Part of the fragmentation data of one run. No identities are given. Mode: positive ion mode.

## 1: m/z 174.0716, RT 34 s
# abundant
81.034,87.051,88.012,105.934,111.043,125.069,131.017,150.014,164.028,167.950

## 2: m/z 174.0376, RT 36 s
# abundant
83.045,85.025,87.043,90.901,100.923,129.018,156.060,174.040

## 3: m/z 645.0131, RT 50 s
# abundant
204.103,285.036,295.178,327.078,330.759,366.837,394.919,446.946,500.134,509.461,515.623,549.920,572.852,645.021

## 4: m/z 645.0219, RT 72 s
# abundant
221.043,286.972,304.026,317.948,351.861,366.967,402.056,405.755,452.477,460.746,488.860,526.957,563.281,570.306

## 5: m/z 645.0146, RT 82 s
# abundant
80.945,175.000,213.083,244.022,342.864,381.944,389.936,396.944,420.061,542.346,577.695,590.073,597.029,645.017

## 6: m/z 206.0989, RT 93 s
# abundant
188.069
# less abundant
118.060,144.084,146.060
# low abundance
115.049,116.062,132.080,137.082,159.058,159.093,188.023,189.076,194.951

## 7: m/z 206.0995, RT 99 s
# abundant
146.061,188.071
# less abundant
144.079,159.090,189.071
# low abundance
84.955,117.071,118.065,132.083,145.087,170.062,187.965

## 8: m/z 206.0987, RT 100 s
# abundant
188.071
# less abundant
146.060,159.090,189.074
# low abundance
118.064,132.084,142.068,143.089,147.068,170.060,201.204

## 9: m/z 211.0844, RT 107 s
# abundant
211.087
# less abundant
157.038,169.040,181.933,196.060
# low abundance
107.084,114.972,158.972,178.039,180.071,191.058,193.055,193.134,200.988

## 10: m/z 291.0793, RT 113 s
# abundant
289.091,291.079
# less abundant
289.171
# low abundance
116.074,137.961,158.989,177.046,184.001,193.126,195.054,198.079,207.049,221.070,246.059

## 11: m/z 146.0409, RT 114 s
# abundant
146.041
# less abundant
91.023,100.991,115.002,118.084,122.023,126.040,133.034
# low abundance
82.074,114.989

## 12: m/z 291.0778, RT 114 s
# abundant
289.088,291.077
# low abundance
109.053,115.011,159.029,177.044,187.056,222.012,232.089,239.073,251.972,256.988,265.093,289.049

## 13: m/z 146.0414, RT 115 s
# abundant
126.044,132.983,133.035,134.031,146.041
# less abundant
84.082,91.022,100.997,108.035,113.040,120.024,128.949,129.030,142.037

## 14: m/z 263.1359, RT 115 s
# abundant
261.131,263.133
# low abundance
190.009,197.997,245.093

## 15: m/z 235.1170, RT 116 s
# abundant
124.079,198.117,216.123
# less abundant
86.058,87.043,104.055,113.067,133.085,147.060,160.926,163.073,193.931,199.120,217.951

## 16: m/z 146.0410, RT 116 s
# abundant
126.045,146.043
# less abundant
86.975,100.024,100.989,107.017,113.036,115.009,119.020,121.028,122.016,133.034,142.039
# low abundance
84.957

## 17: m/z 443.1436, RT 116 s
# abundant
233.068
# less abundant
146.056,230.127,345.053,351.837,387.813,397.211
# low abundance
171.075,230.020,279.867,310.104,338.193,356.012,441.150

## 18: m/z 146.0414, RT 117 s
# abundant
113.034,126.043,146.042
# less abundant
91.020,103.042,117.058,120.024,132.048,133.017
# low abundance
90.950,116.886,122.018,127.046,134.037

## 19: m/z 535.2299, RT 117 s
# abundant
297.091
# less abundant
261.140,298.095
# low abundance
212.024,250.987,258.994,299.091,337.052,359.173,365.011,441.190,460.472,472.953,512.113

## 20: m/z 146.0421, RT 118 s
# abundant
113.036,133.034,146.040
# less abundant
121.956,127.045
# low abundance
104.069,114.968,118.934,132.974,133.966

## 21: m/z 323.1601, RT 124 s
# abundant
303.142,321.152
# less abundant
304.147
# low abundance
164.069,175.055,190.092,198.137,218.085,236.090,245.866,261.029,266.093,282.154,323.158

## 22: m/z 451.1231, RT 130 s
# abundant
451.122
# less abundant
331.172
# low abundance
205.984,219.052,243.088,338.014,359.227,369.099,396.199,408.103,414.382,419.053,449.146,449.254

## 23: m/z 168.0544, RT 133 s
# abundant
168.054
# less abundant
126.044,139.051
# low abundance
84.961,104.032,125.864,126.126,130.049,143.995,145.018,146.045,148.055,155.046,163.028

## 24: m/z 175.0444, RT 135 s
# abundant
175.043
# less abundant
155.050
# low abundance
87.042,89.126,113.028,120.083,122.039,134.061,135.060,137.042,146.038

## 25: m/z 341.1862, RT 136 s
# abundant
341.186
# less abundant
138.059,150.051,172.075,297.158,329.921
# low abundance
87.042,111.042,138.089,184.073,206.061,224.111,286.111,317.826

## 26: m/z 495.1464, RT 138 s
# abundant
495.147
# less abundant
180.103,375.204
# low abundance
282.057,315.062,327.141,341.186,347.145,353.155,376.198,419.044,459.151,469.980,477.203

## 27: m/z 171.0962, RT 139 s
# abundant
171.097
# less abundant
125.992,148.027,158.058,159.048
# low abundance
95.087,115.053,117.952,126.094,130.010,143.973,147.060,149.997,160.075

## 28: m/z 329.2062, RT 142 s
# abundant
89.059,133.085,177.112,327.201
# low abundance
90.061,134.089,178.115,195.122,221.137,239.149,283.176,329.205

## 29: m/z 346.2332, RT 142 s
# abundant
89.059,133.086,327.201,328.205
# less abundant
177.113
# low abundance
134.090,221.137,239.148,283.175,329.206,344.226

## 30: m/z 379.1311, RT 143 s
# abundant
377.141
# less abundant
319.137,379.131
# low abundance
277.093,320.137

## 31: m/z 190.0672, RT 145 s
# abundant
190.067
# less abundant
161.066
# low abundance
114.086,126.042,131.047,135.050,139.050,146.037,149.056,160.065,162.076,163.026,168.061,177.056

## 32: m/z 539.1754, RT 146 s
# abundant
539.174
# less abundant
419.222
# low abundance
135.000,155.067,313.043,329.028,420.238,438.227,439.247,443.895,457.201,524.246,536.229,537.173

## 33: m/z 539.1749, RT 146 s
# abundant
539.174
# low abundance
171.056,183.099,199.011,236.948,239.938,322.672,331.179,419.222,420.239,437.234,438.240,439.254,512.013

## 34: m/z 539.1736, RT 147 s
# abundant
539.174
# less abundant
419.224
# low abundance
140.070,153.031,195.069,319.153,368.148,420.228,422.241,437.148,437.229,439.247,459.225,523.245

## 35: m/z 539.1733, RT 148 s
# abundant
539.172
# less abundant
360.981,419.228,523.248
# low abundance
121.102,140.064,200.089,216.055,243.096,339.046,353.961,420.223,446.969,522.187

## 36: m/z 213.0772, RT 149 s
# abundant
213.077
# less abundant
107.952,117.071,134.029,147.037,153.124,159.030,168.057,181.057,191.056
# low abundance
123.009,144.946,193.908,203.005

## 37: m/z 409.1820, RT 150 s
# abundant
407.189
# less abundant
409.185
# low abundance
349.183

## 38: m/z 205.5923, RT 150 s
# abundant
161.067,183.078
# less abundant
126.044,139.052,145.018,148.058,163.028
# low abundance
133.051,156.012,159.038,160.057,184.087,189.043,196.089

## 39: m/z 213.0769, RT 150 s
# abundant
139.050,147.037,160.043,161.062,183.078,213.076
# less abundant
116.961,145.017,148.056,174.075,181.062,189.045,205.015,207.054

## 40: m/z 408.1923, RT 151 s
# abundant
349.183,408.192
# low abundance
350.187

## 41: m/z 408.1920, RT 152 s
# abundant
349.183,408.192
# low abundance
350.186

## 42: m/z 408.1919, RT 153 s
# abundant
349.183,408.193
# low abundance
350.186

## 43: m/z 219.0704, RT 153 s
# abundant
190.067,219.071
# less abundant
146.044,161.064,168.054
# low abundance
126.044,131.063,139.052,140.028,148.054,155.045,177.042,181.040,189.044

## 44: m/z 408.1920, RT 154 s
# abundant
349.183,408.192
# low abundance
350.191

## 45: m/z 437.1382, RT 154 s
# abundant
437.140
# less abundant
435.211
# low abundance
167.091,170.017,207.057,219.134,221.066,233.067,257.983,267.964,347.070,349.181,379.122,409.969

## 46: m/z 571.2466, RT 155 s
# abundant
481.267,482.269,569.286,571.251
# less abundant
125.004,283.054,325.072,437.222,438.242,481.182,490.286,532.607,557.269,569.167

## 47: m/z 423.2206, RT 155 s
# abundant
421.168
# less abundant
363.161
# low abundance
305.153

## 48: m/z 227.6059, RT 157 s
# abundant
161.066,183.078,205.092,207.053
# less abundant
139.052,145.016,163.028,189.044
# low abundance
160.055,163.061,174.068,180.103,196.090,215.059

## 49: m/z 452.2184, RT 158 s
# abundant
393.209,452.218
# low abundance
394.213

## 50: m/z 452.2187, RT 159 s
# abundant
393.210,452.219
# low abundance
394.213

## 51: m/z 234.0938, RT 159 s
# abundant
234.095
# less abundant
139.052,161.065,183.078,205.091
# low abundance
126.042,146.041,152.060,155.048,163.028,168.056,174.072,189.047,207.055

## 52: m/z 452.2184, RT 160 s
# abundant
393.209,452.218
# low abundance
394.212

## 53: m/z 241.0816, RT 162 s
# abundant
212.081,241.083
# less abundant
139.051,146.041,159.052,168.053,181.063,190.066,195.055,203.074
# low abundance
152.061,155.048,161.064,183.077

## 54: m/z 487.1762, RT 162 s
# abundant
487.176
# less abundant
429.175
# low abundance
103.037,195.060,229.041,295.155,323.102,361.178,430.177,443.193,467.168,467.211,484.271,485.204

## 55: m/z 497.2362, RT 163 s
# abundant
495.240,497.237
# low abundance
437.235,438.236

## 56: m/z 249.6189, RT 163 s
# abundant
163.028,189.046,207.054,227.104,233.069
# less abundant
145.015,161.064,183.076,205.094,228.104,234.075
# low abundance
100.991,139.048,225.065

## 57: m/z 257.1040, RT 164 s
# abundant
147.037,160.046,182.060,249.039,257.102
# less abundant
116.967,117.043,138.034,146.040,183.076,204.073,205.014,205.084,250.944

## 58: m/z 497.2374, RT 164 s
# abundant
495.241
# less abundant
437.236
# low abundance
497.240

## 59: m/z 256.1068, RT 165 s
# abundant
256.107
# less abundant
183.080,205.091,227.104
# low abundance
139.052,145.017,146.041,152.058,161.064,163.027,168.055,174.074,203.078,207.054

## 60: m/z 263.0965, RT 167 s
# abundant
263.096
# less abundant
139.052,146.041,168.055,181.065,183.079,225.088,234.096
# low abundance
159.050,161.065,177.041,190.067,207.056,212.080

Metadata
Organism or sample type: Homo sapiens
MS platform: maXis impact HD
Material: stool (fecal swab)
Extract: 90% ethanol-water
Method: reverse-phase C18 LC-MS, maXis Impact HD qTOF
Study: American Gut Phase 1 - Metabolomics
Accession: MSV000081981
